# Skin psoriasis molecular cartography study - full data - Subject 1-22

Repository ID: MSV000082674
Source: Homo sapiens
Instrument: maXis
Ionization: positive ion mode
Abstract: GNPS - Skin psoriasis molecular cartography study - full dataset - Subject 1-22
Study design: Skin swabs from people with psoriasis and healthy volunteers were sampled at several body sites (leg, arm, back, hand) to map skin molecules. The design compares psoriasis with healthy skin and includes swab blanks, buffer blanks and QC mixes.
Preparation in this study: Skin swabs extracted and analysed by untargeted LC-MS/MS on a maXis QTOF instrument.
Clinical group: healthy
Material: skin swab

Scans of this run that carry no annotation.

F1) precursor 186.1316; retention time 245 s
Mass         INTENSITY
=========================
93.039       54
99.065       46
135.080      54
145.106      60
163.115      1000
164.113      76
181.127      265
181.950      77
182.129      78
186.130      655

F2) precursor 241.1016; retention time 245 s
Mass         INTENSITY
=========================
181.080      169
197.151      179
241.104      1000

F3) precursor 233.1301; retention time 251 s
Mass         INTENSITY
=========================
86.092       104
91.052       130
105.061      134
152.061      112
153.081      100
191.080      67
192.104      102
205.093      218
217.104      98
233.131      1000

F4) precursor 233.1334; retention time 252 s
Mass         INTENSITY
=========================
91.052       117
107.085      92
173.077      67
197.119      91
203.084      79
204.094      200
217.109      86
218.122      200
231.120      131
233.136      1000

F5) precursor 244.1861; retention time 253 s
Mass         INTENSITY
=========================
97.118       84
163.146      120
187.074      144
190.848      177
198.181      114
207.138      129
210.952      156
214.867      135
223.751      120
226.184      1000

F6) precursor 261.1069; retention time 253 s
Mass         INTENSITY
=========================
190.953      89
243.166      70
245.145      58
259.113      48
261.106      1000

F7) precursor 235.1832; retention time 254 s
Mass         INTENSITY
=========================
106.075      186
148.015      180
175.092      145
179.105      115
210.955      145
211.213      33
235.179      1000

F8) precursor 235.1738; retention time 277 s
Mass         INTENSITY
=========================
86.094       186
107.082      106
125.026      111
191.017      107
210.954      84
235.178      1000

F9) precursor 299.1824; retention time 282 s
Mass         INTENSITY
=========================
93.070       68
137.091      90
140.066      104
143.089      82
257.240      96
269.074      78
279.165      79
283.202      72
291.017      68
299.184      1000

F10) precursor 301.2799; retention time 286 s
Mass         INTENSITY
=========================
179.176      158
240.236      1000
241.229      113
253.259      210
259.051      168

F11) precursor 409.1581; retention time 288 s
Mass         INTENSITY
=========================
221.109      901
234.109      690
251.116      535
257.045      775
295.186      620
341.235      676
349.167      887
369.156      704
390.183      1000
407.260      775

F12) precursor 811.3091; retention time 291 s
Mass         INTENSITY
=========================
167.067      37
320.915      42
409.171      49
409.244      39
425.135      1000
425.216      37
426.141      214
427.131      113
427.239      43
428.138      65

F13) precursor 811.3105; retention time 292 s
Mass         INTENSITY
=========================
137.058      112
245.065      108
247.049      116
409.162      138
425.132      1000
426.140      232
467.141      144
570.075      98
602.225      118
615.034      122

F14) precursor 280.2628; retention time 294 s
Mass         INTENSITY
=========================
234.935      79
242.044      49
248.229      66
249.242      112
250.246      39
251.259      54
262.254      152
263.230      63
278.251      63
280.259      1000

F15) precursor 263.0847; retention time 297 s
Mass         INTENSITY
=========================
160.998      83
179.072      61
235.082      164
247.210      33
263.082      1000

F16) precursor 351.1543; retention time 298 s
Mass         INTENSITY
=========================
157.101      174
189.045      160
297.186      79
298.953      138
309.101      112
313.087      90
349.158      185
349.189      84
349.259      104
351.157      1000

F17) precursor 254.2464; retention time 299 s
Mass         INTENSITY
=========================
97.064       197
107.086      152
121.103      185
137.094      105
174.148      75
197.028      112
211.133      187
224.239      136
236.913      108
254.245      1000

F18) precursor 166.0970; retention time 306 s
Mass         INTENSITY
=========================
125.066      240
143.088      187
143.994      281
144.960      45
166.095      1000

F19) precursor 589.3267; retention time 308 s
Mass         INTENSITY
=========================
91.061       262
213.106      362
227.132      1000
292.154      277
383.222      269
401.215      863
415.241      801
553.301      458
571.312      424
572.319      480

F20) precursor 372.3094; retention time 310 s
Mass         INTENSITY
=========================
168.036      162
229.915      135
253.218      604
256.226      167
263.078      98
269.113      91
270.977      202
291.026      138
312.139      113
372.315      1000

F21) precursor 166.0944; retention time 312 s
Mass         INTENSITY
=========================
84.959       156
95.082       173
124.098      125
135.076      41
143.997      305
148.086      127
162.005      207
166.097      1000

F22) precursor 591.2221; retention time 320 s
Mass         INTENSITY
=========================
137.054      532
161.062      396
203.105      387
205.048      297
247.061      1000
327.161      622
328.164      266
357.027      261
413.257      243
589.337      275

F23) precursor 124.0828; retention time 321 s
Mass         INTENSITY
=========================
107.045      1000

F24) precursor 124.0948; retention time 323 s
Mass         INTENSITY
=========================
123.089      80
123.794      42
124.038      345
124.087      1000
124.257      34

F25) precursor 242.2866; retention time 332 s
Mass         INTENSITY
=========================
93.068       1000
178.936      750
179.042      769
195.093      923
223.133      404

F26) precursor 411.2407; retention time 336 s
Mass         INTENSITY
=========================
229.921      650
235.053      917
243.118      1000
278.994      600
311.009      583
311.295      767
331.209      917
357.228      650

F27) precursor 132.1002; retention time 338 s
Mass         INTENSITY
=========================
86.093       169
132.101      1000

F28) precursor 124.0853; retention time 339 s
Mass         INTENSITY
=========================
107.050      115
124.087      1000

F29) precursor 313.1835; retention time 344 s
Mass         INTENSITY
=========================
159.008      99
193.085      150
217.158      135
231.215      195
278.280      101
293.231      103
294.210      175
296.292      744
297.297      160
313.184      1000

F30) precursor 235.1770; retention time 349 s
Mass         INTENSITY
=========================
86.099       127
125.028      56
194.943      54
217.106      20
217.187      64
219.207      39
235.179      1000

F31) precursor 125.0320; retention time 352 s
Mass         INTENSITY
=========================
101.985      827
102.969      1000

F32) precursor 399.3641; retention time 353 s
Mass         INTENSITY
=========================
104.073      23
268.232      23
296.294      1000
297.298      170

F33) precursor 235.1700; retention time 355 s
Mass         INTENSITY
=========================
86.092       189
132.060      65
217.139      62
235.172      1000

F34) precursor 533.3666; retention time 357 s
Mass         INTENSITY
=========================
113.094      942
180.007      754
183.102      580
243.129      638
277.095      711
299.072      696
383.235      797
411.188      1000
436.251      638
507.191      638

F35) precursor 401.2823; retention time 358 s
Mass         INTENSITY
=========================
99.080       95
145.076      112
227.924      82
283.258      295
296.293      254
298.305      93
335.158      86
341.168      108
399.290      106
401.284      1000

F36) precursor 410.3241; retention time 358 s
Mass         INTENSITY
=========================
96.085       132
164.087      104
193.009      100
213.095      118
283.191      63
375.158      77
393.324      125
394.316      88
395.174      77
410.321      1000

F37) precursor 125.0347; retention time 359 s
Mass         INTENSITY
=========================
85.040       524
102.878      107
125.031      1000

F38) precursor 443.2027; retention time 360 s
Mass         INTENSITY
=========================
137.131      99
142.946      105
235.950      153
239.105      137
283.257      99
301.130      129
340.317      113
365.169      167
377.208      121
443.201      1000

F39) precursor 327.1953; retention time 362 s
Mass         INTENSITY
=========================
91.048       213
105.069      256
267.271      251
280.307      324
283.165      261
292.310      208
310.304      1000
311.335      300
311.928      72
317.175      101

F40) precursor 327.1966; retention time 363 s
Mass         INTENSITY
=========================
91.054       488
185.028      207
195.169      188
201.040      219
255.223      184
273.011      113
283.120      156
310.305      312
311.315      94
327.194      1000

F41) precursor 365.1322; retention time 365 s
Mass         INTENSITY
=========================
99.041       73
133.064      101
133.081      62
161.125      49
239.163      68
302.034      53
305.202      83
345.202      63
363.261      113
365.134      1000

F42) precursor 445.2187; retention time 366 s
Mass         INTENSITY
=========================
193.123      189
197.138      195
202.961      725
220.972      612
315.077      367
333.095      1000
335.117      219
437.186      183
443.281      210
445.223      879

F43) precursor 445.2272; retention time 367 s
Mass         INTENSITY
=========================
151.070      222
202.962      712
205.961      151
211.927      167
220.975      869
280.234      170
333.093      471
341.328      222
443.271      225
445.225      1000

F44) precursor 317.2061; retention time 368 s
Mass         INTENSITY
=========================
268.927      44
276.018      79
283.344      69
315.098      110
317.203      1000

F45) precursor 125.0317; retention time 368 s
Mass         INTENSITY
=========================
84.961       701
125.035      1000

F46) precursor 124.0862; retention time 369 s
Mass         INTENSITY
=========================
82.026       99
124.087      1000

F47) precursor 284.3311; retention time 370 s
Mass         INTENSITY
=========================
207.170      118
229.194      239
237.226      173
284.334      1000

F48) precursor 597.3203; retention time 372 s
Mass         INTENSITY
=========================
133.085      304
159.135      220
175.097      252
197.117      206
255.140      203
316.191      206
477.382      210
517.371      1000
518.378      332
595.351      199

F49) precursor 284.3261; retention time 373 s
Mass         INTENSITY
=========================
271.690      1000

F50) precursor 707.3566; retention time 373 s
Mass         INTENSITY
=========================
179.106      162
189.041      132
297.144      160
309.285      146
338.208      229
365.145      127
587.419      231
588.412      157
673.373      171
707.360      1000

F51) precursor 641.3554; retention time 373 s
Mass         INTENSITY
=========================
124.084      375
151.096      278
177.114      740
184.074      379
223.037      304
309.278      551
335.128      313
561.392      1000
562.391      304
638.618      247

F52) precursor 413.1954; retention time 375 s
Mass         INTENSITY
=========================
97.100       150
132.102      164
175.151      89
234.907      97
241.151      142
297.280      487
311.181      80
327.179      117
376.224      106
413.190      1000

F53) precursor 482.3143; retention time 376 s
Mass         INTENSITY
=========================
184.070      20
211.049      23
244.083      44
266.209      27
283.262      783
284.268      148
285.274      22
309.273      26
402.351      43
482.313      1000

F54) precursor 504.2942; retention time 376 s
Mass         INTENSITY
=========================
118.058      300
123.084      233
124.034      167
166.094      161
283.263      1000
309.168      186
371.213      158
379.272      161
440.166      218
504.295      978

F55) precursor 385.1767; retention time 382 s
Mass         INTENSITY
=========================
179.065      73
244.029      90
297.284      69
324.160      64
324.327      47
333.311      64
360.245      54
383.182      77
385.176      1000

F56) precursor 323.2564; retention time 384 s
Mass         INTENSITY
=========================
107.086      72
171.139      60
213.184      77
215.174      86
255.233      109
265.250      57
283.274      80
305.261      69
307.209      70
323.252      1000

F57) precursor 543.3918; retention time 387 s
Mass         INTENSITY
=========================
113.096      37
127.113      44
151.117      44
239.148      47
301.260      53
493.380      37
507.346      49
508.002      46
529.381      52
543.384      1000

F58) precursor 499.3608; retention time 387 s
Mass         INTENSITY
=========================
142.935      54
191.108      108
199.093      66
239.148      68
297.289      91
360.153      78
421.353      166
437.211      55
449.288      57
499.361      1000

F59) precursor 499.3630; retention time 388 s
Mass         INTENSITY
=========================
89.058       105
111.116      88
227.140      81
245.133      83
332.169      94
353.173      138
421.356      438
422.351      166
463.327      109
499.362      1000

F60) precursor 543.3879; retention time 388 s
Mass         INTENSITY
=========================
177.114      141
196.145      106
199.092      137
218.046      95
227.128      101
262.172      105
309.200      93
329.169      86
541.340      112
543.385      1000

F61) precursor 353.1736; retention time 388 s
Mass         INTENSITY
=========================
113.086      134
123.116      144
153.158      156
154.167      141
313.292      439
317.297      169
330.871      203
331.305      1000
349.308      409
353.174      660

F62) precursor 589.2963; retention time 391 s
Mass         INTENSITY
=========================
207.134      61
211.118      68
215.090      73
303.225      87
325.233      112
353.927      62
469.356      59
587.358      73
587.546      77
589.298      1000

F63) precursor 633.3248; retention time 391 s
Mass         INTENSITY
=========================
133.086      88
137.097      38
161.118      35
163.099      40
175.088      43
290.857      40
513.376      65
514.374      44
611.427      40
633.328      1000

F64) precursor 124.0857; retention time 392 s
Mass         INTENSITY
=========================
106.075      102
113.964      107
124.086      1000

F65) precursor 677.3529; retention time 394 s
Mass         INTENSITY
=========================
179.070      45
227.132      37
239.092      37
305.926      36
319.030      33
338.240      42
396.227      44
557.396      140
597.459      46
677.348      1000

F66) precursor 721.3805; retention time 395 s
Mass         INTENSITY
=========================
213.110      52
222.126      42
303.017      53
393.248      39
601.433      158
602.432      44
621.449      54
641.483      41
719.370      40
721.381      1000

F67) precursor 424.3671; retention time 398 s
Mass         INTENSITY
=========================
107.079      101
117.091      130
239.148      252
324.324      195
325.264      163
326.266      103
406.223      142
407.337      1000
408.362      140
424.361      277

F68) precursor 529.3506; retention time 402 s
Mass         INTENSITY
=========================
111.076      370
177.112      400
237.101      382
331.234      424
412.210      436
471.310      382
510.410      1000
526.434      970
527.436      467
529.346      746

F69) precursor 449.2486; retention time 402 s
Mass         INTENSITY
=========================
102.067      137
177.109      95
273.249      87
327.142      79
347.004      78
366.283      79
369.296      1000
370.307      205
371.311      160
385.261      84

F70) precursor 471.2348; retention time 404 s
Mass         INTENSITY
=========================
98.102       78
131.074      96
142.939      97
172.125      84
175.032      97
197.160      81
206.041      75
233.151      70
285.247      95
471.234      1000

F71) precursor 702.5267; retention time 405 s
Mass         INTENSITY
=========================
89.059       549
133.084      521
177.109      315
209.009      222
221.165      237
239.242      249
351.252      541
385.196      218
521.405      284
702.533      1000

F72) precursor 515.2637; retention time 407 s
Mass         INTENSITY
=========================
133.089      56
181.084      65
239.146      85
249.142      78
354.266      61
395.315      101
409.191      56
513.298      57
513.355      111
515.258      1000

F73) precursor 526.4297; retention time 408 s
Mass         INTENSITY
=========================
133.086      598
134.085      183
195.096      163
234.230      153
241.151      130
251.039      132
327.197      1000
328.205      249
509.407      229
526.425      756

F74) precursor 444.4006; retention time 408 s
Mass         INTENSITY
=========================
175.001      77
241.167      77
255.118      84
263.167      79
281.183      90
311.291      956
312.292      146
325.306      99
427.371      90
444.407      1000

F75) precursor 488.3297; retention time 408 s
Mass         INTENSITY
=========================
123.117      221
189.087      228
195.121      604
219.171      174
311.296      336
391.339      1000
392.341      476
409.364      319
446.175      188
466.190      319

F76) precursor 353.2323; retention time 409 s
Mass         INTENSITY
=========================
97.061       113
115.083      175
117.074      103
127.149      119
131.101      109
297.147      128
313.291      307
331.302      1000
332.311      187
335.313      156

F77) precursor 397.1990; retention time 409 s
Mass         INTENSITY
=========================
133.075      108
142.935      113
170.069      74
187.026      74
211.236      164
296.291      115
327.071      86
339.247      167
340.262      84
397.201      1000

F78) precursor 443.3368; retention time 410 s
Mass         INTENSITY
=========================
146.057      30
147.080      23
151.097      24
167.094      37
201.166      32
241.159      28
309.165      23
311.294      205
312.295      51
443.331      1000

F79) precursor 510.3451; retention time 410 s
Mass         INTENSITY
=========================
117.088      92
217.200      79
244.097      130
285.230      79
311.298      1000
312.307      155
317.207      92
327.210      341
402.267      75
510.348      373

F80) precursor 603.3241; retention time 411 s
Mass         INTENSITY
=========================
195.057      56
222.128      63
233.165      61
246.081      58
294.908      47
311.301      61
483.361      234
493.013      60
505.285      52
603.322      1000

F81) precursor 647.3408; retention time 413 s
Mass         INTENSITY
=========================
175.094      21
243.127      24
263.138      21
303.176      25
333.201      24
502.262      23
527.396      155
528.388      74
543.398      24
647.339      1000

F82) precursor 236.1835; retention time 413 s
Mass         INTENSITY
=========================
86.103       310
175.124      810
196.946      1000

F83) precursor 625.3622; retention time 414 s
Mass         INTENSITY
=========================
212.919      79
229.922      93
247.935      112
269.930      82
283.255      80
435.333      79
545.399      999
546.407      375
622.032      1000
623.030      569

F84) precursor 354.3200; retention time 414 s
Mass         INTENSITY
=========================
86.095       95
95.085       98
97.104       117
109.099      89
117.070      112
263.239      117
313.295      222
331.302      1000
349.315      182
354.317      644

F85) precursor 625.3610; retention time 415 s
Mass         INTENSITY
=========================
133.089      74
309.946      76
331.947      115
393.965      91
477.992      88
540.000      85
545.398      1000
546.404      152
622.025      774
623.029      685

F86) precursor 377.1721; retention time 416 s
Mass         INTENSITY
=========================
101.056      65
133.081      98
145.025      59
166.083      87
177.112      70
211.062      59
244.196      61
342.970      57
375.284      57
377.173      1000

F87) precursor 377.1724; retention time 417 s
Mass         INTENSITY
=========================
151.085      56
177.117      103
184.215      63
195.122      213
204.004      65
296.263      51
358.300      51
361.212      49
375.284      40
377.171      1000

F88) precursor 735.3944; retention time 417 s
Mass         INTENSITY
=========================
118.093      21
275.035      27
287.142      26
347.265      37
615.446      107
616.450      40
635.464      38
655.492      36
655.522      31
735.394      1000

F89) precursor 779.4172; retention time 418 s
Mass         INTENSITY
=========================
283.271      52
297.715      55
309.237      59
311.292      79
435.231      54
659.481      80
677.475      90
678.486      62
679.490      81
779.420      1000

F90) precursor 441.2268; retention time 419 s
Mass         INTENSITY
=========================
95.086       130
151.097      265
152.099      81
199.137      80
231.847      97
338.314      136
420.356      91
422.351      92
439.333      136
441.228      1000

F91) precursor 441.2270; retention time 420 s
Mass         INTENSITY
=========================
123.037      152
165.066      124
209.156      152
239.238      150
311.281      176
339.301      116
361.318      166
362.323      126
399.228      112
441.224      1000

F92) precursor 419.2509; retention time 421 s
Mass         INTENSITY
=========================
240.235      70
283.264      101
291.236      72
295.231      72
313.111      63
339.286      1000
339.399      26
340.292      326
341.149      22
352.955      84

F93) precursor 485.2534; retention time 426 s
Mass         INTENSITY
=========================
123.116      49
171.103      45
175.151      40
195.125      108
361.266      42
373.221      39
376.182      46
405.359      34
422.354      55
485.253      1000

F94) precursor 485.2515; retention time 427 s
Mass         INTENSITY
=========================
142.943      43
171.144      43
195.118      118
217.198      53
251.086      42
287.172      51
354.267      43
432.243      52
483.336      47
485.249      1000

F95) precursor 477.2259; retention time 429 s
Mass         INTENSITY
=========================
148.049      111
221.144      93
251.047      159
279.063      131
283.172      192
307.105      106
363.175      144
383.306      99
419.237      212
477.224      1000

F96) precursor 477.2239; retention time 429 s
Mass         INTENSITY
=========================
251.051      383
279.068      195
283.176      177
307.106      252
363.165      211
419.233      272
420.231      146
423.363      115
475.293      110
477.226      1000

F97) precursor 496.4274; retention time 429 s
Mass         INTENSITY
=========================
133.087      81
168.038      206
168.060      93
169.033      66
225.097      69
239.240      80
275.075      86
283.175      1000
381.230      70
496.425      188

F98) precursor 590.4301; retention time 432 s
Mass         INTENSITY
=========================
89.060       79
145.100      76
175.109      79
230.124      67
233.039      70
407.172      62
411.365      498
412.359      137
429.374      138
590.434      1000

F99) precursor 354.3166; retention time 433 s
Mass         INTENSITY
=========================
147.085      79
227.058      62
233.189      65
313.291      125
314.299      114
331.302      1000
332.302      312
333.307      86
349.312      123
354.322      861

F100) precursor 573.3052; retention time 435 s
Mass         INTENSITY
=========================
89.066       27
283.187      25
453.350      27
454.359      50
470.351      25
493.407      101
494.415      32
495.413      30
571.369      26
573.303      1000
